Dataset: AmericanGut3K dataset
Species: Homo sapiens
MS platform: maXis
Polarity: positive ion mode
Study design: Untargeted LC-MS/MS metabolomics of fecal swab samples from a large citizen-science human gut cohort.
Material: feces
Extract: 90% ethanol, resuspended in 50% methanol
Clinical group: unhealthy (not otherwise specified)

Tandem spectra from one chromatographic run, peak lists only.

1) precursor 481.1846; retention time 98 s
307.8443 <999> / 363.1424 <896> / 247.0409 <871> / 81.0313 <819> / 479.1698 <819> / 383.1578 <768> / 420.6532 <743> / 479.2387 <717> / 174.0766 <691> / 329.1182 <666> / 353.1352 <666> / 136.0617 <640> / 243.0834 <640> / 255.1098 <640>

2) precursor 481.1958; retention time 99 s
481.1903 <999> / 268.9305 <131> / 203.1039 <126> / 205.0950 <112> / 210.1346 <96> / 330.0968 <96> / 191.1739 <90> / 461.2788 <90> / 432.4232 <87> / 316.1287 <85> / 132.1001 <82> / 263.8893 <76> / 278.0685 <76> / 333.1786 <76>

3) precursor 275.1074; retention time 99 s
275.1078 <999> / 128.9916 <131> / 259.1212 <107> / 140.1446 <84> / 230.1349 <73> / 221.1156 <71> / 144.9727 <68> / 118.0896 <65> / 134.9403 <65> / 212.0800 <65> / 162.0951 <63> / 177.0044 <63> / 205.0383 <63> / 251.1427 <60>

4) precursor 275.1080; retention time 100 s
275.1103 <999> / 216.1488 <107> / 221.0495 <77> / 259.1188 <72> / 161.0282 <65> / 122.0614 <56> / 130.1082 <56> / 257.1294 <49> / 127.0360 <47> / 153.0887 <47> / 107.0858 <46> / 142.1198 <46> / 233.0977 <44> / 177.0953 <42>

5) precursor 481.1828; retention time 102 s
481.1895 <999> / 261.0939 <160> / 149.0472 <123> / 420.2260 <117> / 153.0633 <113> / 234.9947 <110> / 350.8754 <110> / 463.2476 <110> / 359.1374 <107> / 391.1130 <107> / 411.0458 <107> / 444.1213 <107> / 460.1364 <107> / 220.1175 <97>

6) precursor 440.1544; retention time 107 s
440.1559 <999> / 421.1769 <210> / 219.0691 <200> / 146.0431 <158> / 229.0753 <158> / 330.1137 <131> / 186.0654 <128> / 128.0668 <112> / 240.0772 <112> / 375.0953 <112> / 424.1599 <112> / 188.9561 <106> / 290.1023 <106> / 133.0476 <103>

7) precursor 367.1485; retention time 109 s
247.1059 <999> / 230.0830 <643> / 156.0777 <629> / 276.1248 <552> / 202.0891 <468> / 365.1671 <468> / 248.1107 <447> / 365.1221 <440> / 254.0807 <433> / 229.0965 <398> / 103.0397 <377> / 184.0721 <370> / 332.1089 <363> / 351.1646 <356>

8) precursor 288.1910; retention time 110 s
171.1096 <999> / 84.0814 <729> / 182.0843 <648> / 143.1167 <531> / 164.0653 <396> / 203.1373 <378> / 165.1070 <342> / 120.0641 <333> / 131.0871 <333> / 242.8541 <333> / 162.0525 <324> / 168.0495 <324> / 144.0991 <315> / 98.9766 <306>

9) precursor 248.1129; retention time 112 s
248.1108 <999> / 230.1051 <297> / 158.0953 <191> / 203.0792 <130> / 215.0802 <112> / 144.0790 <109> / 217.0881 <99> / 231.1075 <92> / 158.0164 <89> / 202.0797 <89> / 81.0346 <84> / 88.0765 <81> / 158.0659 <81> / 209.0891 <81>

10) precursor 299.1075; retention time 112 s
299.1084 <999> / 297.1408 <128> / 190.0543 <123> / 297.1108 <116> / 255.0776 <113> / 116.0655 <103> / 142.0875 <84> / 155.0412 <84> / 203.0439 <84> / 217.0804 <84> / 187.1055 <79> / 211.1254 <79> / 227.0945 <79> / 297.0847 <79>

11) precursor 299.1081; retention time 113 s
299.1066 <999> / 136.0621 <376> / 89.0611 <120> / 239.1514 <105> / 280.1190 <93> / 182.9997 <90> / 254.1487 <88> / 260.0918 <83> / 234.1390 <81> / 275.0381 <81> / 161.0722 <78> / 203.1594 <78> / 178.0549 <73> / 221.0406 <73>

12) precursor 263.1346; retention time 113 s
261.1290 <999> / 263.1353 <309> / 200.0671 <42> / 86.0981 <40> / 91.9474 <31> / 203.0793 <31>

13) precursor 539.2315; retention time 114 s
539.2294 <999> / 537.2369 <116> / 319.1338 <105> / 536.2277 <101> / 284.1070 <90> / 422.1733 <86> / 297.0910 <82> / 413.6692 <76> / 440.1609 <65> / 151.0755 <55> / 348.6635 <55> / 221.0163 <54> / 296.8304 <54> / 278.1003 <52>

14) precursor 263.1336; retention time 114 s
261.1311 <999> / 263.1345 <356>

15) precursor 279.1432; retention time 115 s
277.1066 <999> / 123.0150 <700> / 151.0934 <571> / 191.0692 <571> / 219.0702 <514> / 176.1658 <500> / 160.0789 <485> / 185.0862 <485> / 232.1540 <485> / 249.1475 <485> / 86.0945 <471> / 128.0619 <457> / 180.1043 <457> / 228.0728 <457>

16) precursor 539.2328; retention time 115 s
539.2309 <999> / 422.1717 <84> / 319.1366 <80> / 363.1559 <65> / 457.7261 <65> / 421.1725 <64> / 536.1930 <62> / 537.2325 <62> / 345.1631 <46> / 423.1345 <44> / 203.0891 <43> / 245.0689 <43> / 354.2485 <43> / 321.0996 <42>

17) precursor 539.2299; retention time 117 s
539.2312 <999> / 361.1451 <135> / 319.1348 <80> / 537.2432 <60> / 421.1634 <53> / 321.1056 <38> / 330.1015 <34> / 254.0808 <33> / 537.2012 <30> / 166.0817 <29> / 298.1249 <28> / 411.1902 <28> / 493.2078 <28> / 232.1061 <27>

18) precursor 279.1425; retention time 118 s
228.0744 <999> / 175.0279 <858> / 177.0622 <830> / 277.1131 <746> / 211.0627 <619> / 243.0739 <605> / 146.0937 <577> / 116.0717 <563> / 205.0789 <563> / 215.1454 <563> / 212.0027 <507> / 178.1216 <478> / 169.0743 <464> / 219.0142 <436>

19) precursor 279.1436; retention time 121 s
157.0485 <999> / 84.0797 <958> / 269.0914 <808> / 237.0963 <671> / 204.1047 <602> / 194.1373 <506> / 97.0251 <493> / 165.1090 <493> / 186.0531 <479> / 112.9918 <465> / 233.1282 <465> / 233.7957 <465> / 139.0328 <452> / 240.0736 <438>

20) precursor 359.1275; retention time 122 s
359.1291 <999> / 168.0602 <176> / 231.0891 <158> / 259.0441 <158> / 269.0969 <155> / 343.1844 <151> / 227.1739 <144> / 181.0924 <137> / 240.0719 <130> / 116.0710 <123> / 300.0907 <123> / 178.0403 <121> / 266.0568 <111> / 181.0736 <104>

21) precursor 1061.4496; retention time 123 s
143.0692 <999> / 203.0909 <779> / 221.1001 <525> / 383.1519 <362> / 279.1419 <284> / 185.0797 <279> / 603.2468 <166> / 441.1960 <165> / 144.0743 <103> / 661.2877 <95> / 97.0291 <94> / 222.1018 <85> / 145.0513 <79> / 384.1564 <69>

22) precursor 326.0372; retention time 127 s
326.0389 <999> / 261.0300 <252> / 233.0347 <224> / 308.0281 <215> / 279.9927 <211> / 246.0413 <131> / 295.0168 <127> / 252.0006 <95> / 265.0136 <90> / 264.0033 <88> / 260.0226 <82> / 262.0277 <64> / 324.2205 <56> / 296.0210 <51>

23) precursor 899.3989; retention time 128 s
143.0691 <999> / 279.1437 <939> / 203.0905 <930> / 185.0792 <550> / 221.1000 <546> / 155.0673 <279> / 441.1965 <249> / 113.0579 <189> / 383.1548 <179> / 144.0759 <161> / 97.0275 <145> / 117.0560 <128> / 243.1233 <128> / 161.0848 <122>

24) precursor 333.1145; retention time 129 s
333.1156 <999> / 130.0754 <62> / 286.1101 <56> / 139.9483 <54> / 179.0748 <47> / 331.1300 <47> / 175.0962 <46> / 217.1057 <45> / 275.1206 <45> / 314.1271 <43> / 330.8249 <42> / 107.0515 <41> / 254.1935 <41> / 313.0303 <41>

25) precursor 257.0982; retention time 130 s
257.0982 <999> / 86.0953 <97> / 140.0710 <87> / 128.0531 <80> / 197.1189 <71> / 203.0806 <60> / 98.0563 <56> / 241.1407 <56> / 211.1223 <53> / 131.9762 <51> / 195.1225 <51> / 239.2069 <51> / 229.0641 <48> / 148.0925 <47>

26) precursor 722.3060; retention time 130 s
143.0694 <999> / 203.0909 <552> / 221.1054 <539> / 97.0269 <265> / 383.1501 <259> / 279.1412 <257> / 539.2250 <252> / 185.0805 <201> / 144.0726 <194> / 155.0698 <194> / 113.0543 <188> / 441.2029 <140> / 469.1999 <138> / 103.0407 <136>

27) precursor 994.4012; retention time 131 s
221.1002 <999> / 203.0884 <864> / 143.0687 <764> / 603.2492 <252> / 383.1624 <226> / 441.1950 <212> / 145.0537 <146> / 822.2933 <143> / 409.0321 <129> / 223.1151 <126> / 333.1530 <123> / 741.7975 <117> / 539.1680 <112> / 243.1220 <109>

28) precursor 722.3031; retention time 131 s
143.0686 <999> / 203.0904 <837> / 221.1008 <564> / 279.1423 <551> / 185.0806 <330> / 113.0573 <291> / 383.1483 <255> / 539.2292 <196> / 85.0282 <177> / 145.0470 <173> / 442.1975 <141> / 155.0709 <137> / 393.0776 <105> / 97.0301 <103>

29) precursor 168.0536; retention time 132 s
168.0536 <999> / 126.0451 <160> / 139.0508 <141> / 160.0597 <81> / 148.0487 <76> / 88.9894 <65> / 135.0438 <60> / 139.0715 <58> / 134.0456 <56> / 143.9948 <44> / 84.9591 <42> / 129.0733 <41> / 98.9696 <37> / 79.0523 <30>

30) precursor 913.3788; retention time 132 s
143.0709 <999> / 221.0994 <902> / 203.0891 <778> / 185.0811 <587> / 279.1459 <479> / 383.1599 <382> / 441.1984 <354> / 113.0569 <180> / 127.0405 <119> / 167.0668 <113> / 244.0739 <108> / 539.2452 <105> / 173.8199 <102> / 499.2432 <102>

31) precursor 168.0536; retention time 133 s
168.0532 <999> / 139.0521 <155> / 148.0571 <132> / 135.0473 <67> / 155.0457 <60> / 144.1125 <58> / 149.0196 <38> / 132.9627 <33> / 143.9994 <33> / 124.0984 <31> / 126.0427 <29> / 113.0348 <28> / 163.0246 <27> / 146.0394 <26>

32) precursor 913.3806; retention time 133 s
143.0695 <999> / 221.1016 <665> / 203.0900 <615> / 383.1526 <325> / 185.0789 <247> / 97.0282 <212> / 279.1458 <212> / 155.0687 <163> / 603.2495 <163> / 144.0751 <150> / 85.0290 <114> / 823.3687 <114> / 163.0577 <96> / 204.0924 <92>

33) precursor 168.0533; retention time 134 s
168.0537 <999> / 139.0502 <206> / 150.0527 <130> / 126.0408 <126> / 127.9511 <96> / 139.0056 <91> / 132.0424 <82> / 147.0412 <64> / 148.0547 <62> / 102.9661 <55> / 117.0387 <50> / 136.0700 <46> / 143.9730 <46>

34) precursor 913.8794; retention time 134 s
143.0694 <999> / 203.0916 <652> / 221.1008 <444> / 279.1453 <303> / 383.1546 <288> / 185.0788 <284> / 545.2086 <168> / 441.1961 <162> / 231.1138 <151> / 603.2462 <122> / 97.0275 <118> / 144.0698 <114> / 326.1234 <99> / 531.1992 <99>

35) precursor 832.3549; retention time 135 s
143.0704 <999> / 221.1010 <852> / 185.0791 <638> / 203.0934 <496> / 441.1931 <303> / 383.1562 <238> / 144.0770 <230> / 127.0377 <192> / 155.0720 <177> / 481.1348 <147> / 603.2582 <116> / 774.2784 <116> / 279.1383 <111> / 643.2656 <111>

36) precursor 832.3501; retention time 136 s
143.0686 <999> / 203.0921 <869> / 221.0973 <480> / 383.1530 <362> / 185.0797 <356> / 279.1403 <268> / 603.2374 <153> / 441.1871 <145> / 145.0497 <116> / 830.3220 <96> / 222.1053 <94> / 113.0577 <92> / 366.2035 <87> / 129.0526 <85>

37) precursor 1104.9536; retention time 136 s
221.1000 <999> / 143.0695 <913> / 203.0891 <678> / 441.1933 <521> / 185.0799 <433> / 383.1511 <349> / 279.1391 <224> / 144.0726 <181> / 603.2807 <140> / 603.2528 <134> / 985.3886 <116> / 280.1485 <106> / 415.1238 <106> / 499.2429 <106>

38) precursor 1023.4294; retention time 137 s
143.0695 <999> / 203.0896 <779> / 221.1008 <756> / 383.1527 <367> / 185.0821 <299> / 441.2039 <239> / 173.0805 <235> / 145.0502 <150> / 603.2576 <144> / 442.2059 <118> / 279.1431 <114> / 155.0695 <104> / 325.1135 <96> / 204.0895 <90>

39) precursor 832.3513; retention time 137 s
143.0691 <999> / 221.1005 <503> / 383.1548 <428> / 203.0907 <375> / 279.1447 <302> / 603.2595 <220> / 113.0578 <164> / 185.0792 <162> / 97.0267 <155> / 441.2003 <141> / 145.0503 <134> / 127.0378 <101> / 206.0885 <83> / 401.1631 <83>

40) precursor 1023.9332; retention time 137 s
143.0727 <999> / 221.1002 <854> / 203.0894 <728> / 383.1555 <509> / 279.1443 <408> / 603.2532 <263> / 441.2003 <215> / 185.0758 <196> / 384.1606 <162> / 113.0587 <154> / 167.0687 <154> / 222.1065 <139> / 765.2938 <130> / 85.0291 <109>

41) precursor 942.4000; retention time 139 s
143.0690 <999> / 203.0908 <637> / 221.0980 <456> / 441.1991 <398> / 279.1412 <392> / 185.0818 <309> / 85.0264 <273> / 144.0732 <203> / 145.0507 <175> / 358.1449 <164> / 383.1508 <150> / 111.0883 <120> / 347.1264 <114> / 384.1584 <114>

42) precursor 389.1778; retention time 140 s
389.1770 <999> / 387.1948 <144> / 387.1646 <107> / 119.0498 <85> / 370.2169 <68> / 129.1011 <67> / 111.0429 <65> / 116.0717 <65> / 226.1188 <63> / 172.0750 <55> / 200.0842 <54> / 155.0946 <51> / 186.0557 <51> / 283.1447 <48>

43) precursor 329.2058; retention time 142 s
89.0594 <999> / 133.0851 <919> / 327.2001 <846> / 177.1113 <381> / 134.0881 <89> / 283.1747 <84> / 90.0630 <71> / 239.1467 <67> / 221.1364 <65> / 178.1159 <62> / 329.2046 <39> / 107.0692 <34>

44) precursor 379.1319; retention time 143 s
379.1312 <999> / 377.1420 <694> / 251.0784 <112> / 163.0321 <107> / 265.0992 <96> / 341.2113 <91> / 319.1360 <84> / 170.0624 <74> / 277.0927 <74> / 362.1232 <69> / 361.1354 <68> / 321.1212 <64> / 221.0665 <60> / 363.1653 <60>

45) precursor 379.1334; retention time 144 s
377.1405 <999> / 379.1326 <285> / 319.1386 <162> / 277.0938 <62> / 251.0807 <54> / 216.1257 <41> / 215.1384 <40> / 203.0547 <37> / 261.1282 <34> / 152.0620 <32> / 225.1093 <31> / 189.0403 <30>

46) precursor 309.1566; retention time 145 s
309.1573 <999> / 275.0867 <460> / 307.1229 <358> / 225.0763 <224> / 307.1759 <221> / 173.0525 <203> / 280.1179 <191> / 181.0479 <163> / 86.0935 <144> / 260.0682 <134> / 250.0683 <132> / 187.0716 <127> / 176.0674 <125> / 112.0846 <120>

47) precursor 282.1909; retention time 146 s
282.1873 <999> / 89.0587 <195> / 177.1104 <169> / 95.0595 <158> / 133.0845 <106> / 161.0990 <101> / 88.0371 <96> / 130.0838 <88> / 87.0403 <83> / 246.0112 <80> / 270.0684 <80> / 80.0547 <78> / 84.0560 <78> / 111.1169 <78>

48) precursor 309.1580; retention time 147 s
309.1573 <999> / 225.0757 <676> / 275.0906 <547> / 181.0493 <226> / 280.1203 <222> / 173.0508 <204> / 276.0917 <146> / 203.0731 <134> / 137.0935 <130> / 85.0306 <115> / 86.0965 <105> / 182.0424 <105> / 300.1370 <101> / 231.0604 <99>

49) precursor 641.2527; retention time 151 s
371.2260 <999> / 133.0848 <245> / 89.0600 <163> / 372.2295 <157> / 177.1103 <119> / 156.0107 <117> / 271.0288 <102>

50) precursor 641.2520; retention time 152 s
371.2256 <999> / 133.0862 <365> / 372.2328 <217> / 89.0593 <214> / 271.0314 <204> / 156.0101 <143> / 177.1109 <59> / 373.2349 <45> / 221.1414 <37> / 134.0861 <37> / 273.0253 <30>

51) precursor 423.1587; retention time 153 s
421.1670 <999> / 423.1567 <614> / 363.1715 <92> / 363.1589 <75> / 365.1463 <49> / 364.1649 <47> / 385.1732 <46> / 116.0686 <45> / 86.0969 <42> / 84.0439 <36> / 306.1363 <33> / 364.0253 <33> / 399.1413 <33> / 291.1088 <32>

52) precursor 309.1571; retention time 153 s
309.1574 <999> / 225.0749 <282> / 275.0910 <276> / 280.1208 <219> / 151.0389 <85> / 181.0493 <79> / 276.0916 <59> / 226.0787 <56> / 86.0960 <53> / 173.0531 <50> / 231.0653 <40> / 143.1167 <39> / 228.0879 <36> / 260.0622 <36>

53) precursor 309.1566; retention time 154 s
309.1572 <999> / 275.0893 <279> / 225.0739 <216> / 280.1201 <139> / 181.0480 <92> / 276.0982 <86> / 226.0793 <73> / 231.0630 <65> / 173.0536 <59> / 129.0237 <53> / 263.0718 <42> / 307.0982 <38> / 86.0980 <35> / 290.0948 <29>

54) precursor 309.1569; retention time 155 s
309.1552 <999> / 275.0935 <342> / 225.0742 <248> / 181.0470 <170> / 280.1183 <145> / 231.0655 <121> / 242.0547 <68> / 260.0675 <62> / 129.0263 <56> / 226.0775 <50> / 212.0841 <48> / 116.0713 <44> / 151.0394 <44> / 220.0885 <43>

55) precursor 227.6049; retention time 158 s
205.0893 <999> / 207.0540 <414> / 161.0648 <369> / 183.0769 <347> / 189.0436 <336> / 163.0257 <279> / 139.0511 <118> / 145.0171 <108> / 181.0345 <104> / 148.0562 <95> / 180.1013 <87> / 206.0912 <63> / 177.0407 <54> / 208.0534 <49>

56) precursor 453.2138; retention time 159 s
451.2144 <999> / 393.2082 <124> / 453.2116 <83>

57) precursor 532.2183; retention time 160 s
473.1445 <999> / 532.2180 <685> / 474.1481 <203> / 275.0891 <105> / 475.1471 <70> / 231.0635 <69> / 281.0791 <69> / 325.1079 <58> / 250.0613 <53> / 342.1049 <46> / 293.0856 <44> / 443.0945 <38> / 458.1215 <38> / 251.0763 <37>

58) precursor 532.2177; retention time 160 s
532.2142 <999> / 473.1445 <999> / 474.1465 <346> / 275.0912 <147> / 342.1096 <125> / 325.1061 <103> / 413.1195 <68> / 475.1467 <62> / 275.0511 <60> / 351.0856 <57> / 231.0610 <57> / 326.1093 <57> / 250.0603 <55> / 310.0760 <48>

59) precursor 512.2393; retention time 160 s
267.1176 <999> / 387.1522 <896> / 512.2370 <687> / 268.1205 <239> / 314.1302 <194> / 388.1566 <178> / 499.2745 <94> / 372.1301 <77> / 341.1458 <75> / 156.0798 <67> / 269.1255 <62> / 126.0935 <58> / 243.1766 <47> / 253.1013 <45>

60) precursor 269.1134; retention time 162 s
269.1160 <999> / 247.1017 <184> / 149.1310 <142> / 147.0465 <137> / 247.0314 <88> / 197.1152 <82> / 193.1174 <81> / 251.0798 <72> / 139.0511 <67> / 148.0567 <67> / 196.0990 <65> / 128.0765 <63> / 148.0811 <60> / 161.0590 <60>

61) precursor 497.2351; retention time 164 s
497.2348 <999> / 495.2409 <763> / 89.0585 <33> / 249.1137 <28> / 133.0849 <24>

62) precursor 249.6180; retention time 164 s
227.1040 <999> / 233.0697 <329> / 207.0540 <318> / 183.0774 <287> / 161.0648 <278> / 205.0892 <257> / 145.0162 <151> / 189.0461 <149> / 163.0260 <144> / 174.0738 <116> / 89.0604 <90> / 196.0879 <83> / 181.0396 <68> / 225.0621 <68>

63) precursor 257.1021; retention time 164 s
257.1053 <999> / 147.0374 <502> / 178.9984 <265> / 240.1930 <239> / 205.0179 <199> / 182.0568 <177> / 235.0912 <177> / 249.0404 <162> / 204.0666 <137> / 160.0443 <119> / 84.0819 <82> / 134.9735 <77> / 222.1830 <71> / 149.0662 <66>

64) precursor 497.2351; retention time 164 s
495.2404 <999> / 497.2361 <299> / 437.2350 <77>

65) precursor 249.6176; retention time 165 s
227.1027 <999> / 205.0905 <478> / 207.0546 <472> / 163.0279 <317> / 161.0646 <304> / 183.0771 <303> / 189.0436 <264> / 233.0676 <245> / 196.0848 <185> / 145.0159 <156> / 225.0633 <119> / 139.0499 <109> / 89.0584 <94> / 228.1081 <90>

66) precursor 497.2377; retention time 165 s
495.2411 <999> / 497.2396 <125> / 437.2351 <107>

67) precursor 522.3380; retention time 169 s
503.3062 <999> / 520.3330 <886> / 89.0594 <510> / 133.0849 <486> / 177.1111 <225> / 504.3099 <222> / 221.1374 <67> / 505.3126 <56> / 522.3405 <44> / 265.1626 <41> / 87.0435 <38>

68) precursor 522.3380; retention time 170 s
503.3060 <999> / 520.3329 <920> / 89.0595 <491> / 133.0851 <477> / 177.1111 <219> / 504.3103 <202> / 221.1376 <70> / 505.3120 <57> / 522.3383 <53> / 87.0437 <40> / 134.0883 <34> / 265.1638 <34> / 459.2794 <33>

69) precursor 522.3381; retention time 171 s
503.3063 <999> / 520.3328 <865> / 133.0852 <466> / 89.0596 <449> / 504.3087 <230> / 177.1111 <204> / 221.1368 <64> / 505.3111 <55> / 522.3378 <47> / 134.0889 <39> / 265.1629 <33>

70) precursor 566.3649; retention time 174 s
564.3591 <999> / 547.3326 <672> / 133.0851 <325> / 89.0594 <286> / 548.3364 <174> / 177.1112 <159> / 566.3651 <56> / 221.1377 <50> / 549.3387 <41> / 265.1634 <36>

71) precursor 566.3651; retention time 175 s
564.3586 <999> / 547.3323 <671> / 133.0851 <317> / 89.0594 <296> / 548.3354 <171> / 177.1109 <138> / 566.3665 <58> / 221.1373 <51> / 549.3378 <38>

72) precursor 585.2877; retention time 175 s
583.2930 <999> / 585.2897 <757> / 525.2880 <39>

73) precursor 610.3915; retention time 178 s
608.3851 <999> / 591.3582 <469> / 133.0851 <352> / 89.0596 <324> / 177.1113 <132> / 592.3618 <117> / 610.3910 <66> / 87.0438 <37> / 221.1370 <37>

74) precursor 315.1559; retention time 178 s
315.1555 <999> / 293.1436 <139> / 207.0517 <91> / 89.0594 <81> / 251.0813 <74> / 277.0926 <72> / 233.0692 <69> / 133.0842 <52> / 189.0409 <47> / 240.1116 <40> / 145.0162 <34> / 218.0954 <32> / 163.0284 <31> / 227.1045 <29>

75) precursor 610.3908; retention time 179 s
608.3853 <999> / 591.3586 <476> / 133.0851 <264> / 89.0595 <217> / 592.3607 <136> / 177.1112 <112> / 610.3907 <72> / 221.1364 <35>

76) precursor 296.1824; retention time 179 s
89.0591 <999> / 133.0847 <758> / 177.1107 <280> / 102.0679 <259> / 124.0812 <239> / 80.0540 <195> / 155.0987 <159> / 146.0939 <105> / 221.1343 <72> / 90.0619 <57> / 134.0873 <56> / 236.1286 <48> / 131.0729 <40> / 107.0706 <30>

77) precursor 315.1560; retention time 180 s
315.1559 <999> / 293.1420 <118> / 251.0783 <67> / 233.0693 <52> / 271.1299 <44> / 277.0941 <43> / 163.0278 <41> / 207.0568 <37> / 189.0446 <36> / 145.0163 <30> / 240.1122 <28> / 218.0986 <27> / 161.0630 <21> / 89.0597 <18>

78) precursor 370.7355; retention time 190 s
89.0593 <999> / 133.0848 <973> / 177.1112 <480> / 155.0983 <286> / 199.1240 <230> / 221.1398 <199> / 102.0672 <176> / 80.0552 <167> / 362.2228 <153> / 124.0787 <106> / 166.0893 <103> / 144.0765 <93> / 146.0932 <68> / 87.0446 <67>

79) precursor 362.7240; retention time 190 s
89.0593 <999> / 133.0851 <767> / 177.1112 <401> / 102.0675 <243> / 155.0981 <186> / 80.0548 <152> / 124.0800 <124> / 221.1367 <107> / 146.0937 <92> / 87.0446 <91> / 199.1247 <66> / 134.0886 <47> / 164.1021 <44> / 90.0623 <43>

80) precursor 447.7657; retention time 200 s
89.0592 <999> / 133.0849 <696> / 439.2527 <436> / 177.1114 <388> / 166.0907 <311> / 221.1382 <255> / 188.1038 <218> / 210.1151 <187> / 439.7568 <171> / 232.1311 <160> / 428.2604 <160> / 254.1447 <151> / 276.1551 <81> / 437.2824 <80>

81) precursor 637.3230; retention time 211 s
344.1725 <999> / 637.3233 <777> / 343.1646 <623> / 345.1759 <214> / 469.2567 <142> / 271.1427 <99> / 512.2363 <89> / 321.1780 <87> / 285.1606 <77> / 470.2545 <38> / 168.1018 <36> / 211.1208 <35> / 468.2516 <34>

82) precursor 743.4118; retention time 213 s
743.4058 <999> / 740.9182 <469> / 741.4266 <348> / 732.4143 <328> / 89.0592 <302> / 740.3976 <290> / 133.0848 <261> / 732.9139 <200> / 733.4196 <105> / 525.2857 <94> / 177.1114 <91> / 481.2606 <90> / 569.3160 <87> / 393.2096 <87>

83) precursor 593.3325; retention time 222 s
344.1722 <999> / 593.3344 <970> / 343.1647 <645> / 345.1788 <479> / 470.2651 <355> / 468.2489 <212> / 285.1589 <189> / 469.2545 <160> / 591.3210 <141> / 471.2678 <117> / 346.1816 <83> / 211.1231 <80> / 271.1420 <62> / 225.1369 <62>

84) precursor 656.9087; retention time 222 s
133.0848 <999> / 89.0599 <662> / 177.1122 <462> / 180.1003 <336> / 655.3574 <263> / 295.6909 <187> / 656.9080 <142> / 87.0448 <129> / 221.1374 <127> / 102.0670 <105> / 230.1497 <99> / 305.1899 <94> / 654.3631 <76> / 124.0825 <74>

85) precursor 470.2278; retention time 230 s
345.1440 <999> / 470.2293 <282> / 468.3045 <282> / 346.1456 <192> / 180.0986 <70> / 156.0754 <54> / 317.1501 <52> / 213.1037 <44> / 83.0848 <37> / 126.0885 <35> / 422.3008 <35> / 299.1427 <32>

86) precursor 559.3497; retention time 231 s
215.1268 <999> / 541.3215 <200> / 523.3121 <153> / 216.1307 <139> / 559.3534 <136> / 259.1531 <114> / 303.1801 <99> / 89.0593 <62> / 542.3231 <52> / 133.0840 <48> / 524.3181 <40> / 347.2082 <34> / 435.2547 <34> / 197.1180 <32>

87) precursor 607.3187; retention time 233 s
180.1010 <999> / 303.1693 <657> / 304.1735 <104> / 482.2287 <90> / 181.1041 <79> / 124.0741 <59> / 317.1449 <55> / 215.1255 <54> / 287.1388 <48> / 604.3829 <46> / 138.0886 <40> / 182.1160 <31>

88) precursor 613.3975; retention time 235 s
307.2002 <999> / 182.1163 <547> / 180.0997 <311> / 308.2018 <138> / 611.3386 <132> / 303.1711 <120> / 247.1787 <105> / 181.1049 <84> / 215.1253 <72> / 133.0859 <64> / 183.1196 <59> / 610.3242 <54> / 185.1224 <50> / 177.1065 <50>

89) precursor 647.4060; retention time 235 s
215.1274 <999> / 647.4036 <206> / 89.0589 <138> / 259.1552 <124> / 303.1788 <114> / 611.3656 <108> / 216.1310 <107> / 629.3726 <95> / 347.2083 <91> / 133.0852 <87> / 197.1163 <64> / 125.0949 <50> / 391.2334 <48> / 630.3724 <47>

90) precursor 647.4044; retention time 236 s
215.1270 <999> / 647.4029 <159> / 259.1534 <132> / 629.3779 <129> / 303.1812 <125> / 216.1318 <104> / 89.0590 <93> / 133.0864 <91> / 611.3639 <80> / 197.1163 <73> / 241.1397 <52> / 630.3768 <47> / 347.2073 <44> / 177.1124 <42>

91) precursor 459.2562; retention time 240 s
459.2558 <999> / 180.0997 <114> / 204.0613 <91> / 169.0505 <70> / 334.1254 <54> / 247.1511 <53> / 99.0782 <52> / 89.0611 <51> / 288.1588 <50> / 126.0896 <49> / 161.1355 <48> / 457.2853 <45> / 188.1070 <44> / 425.2935 <43>
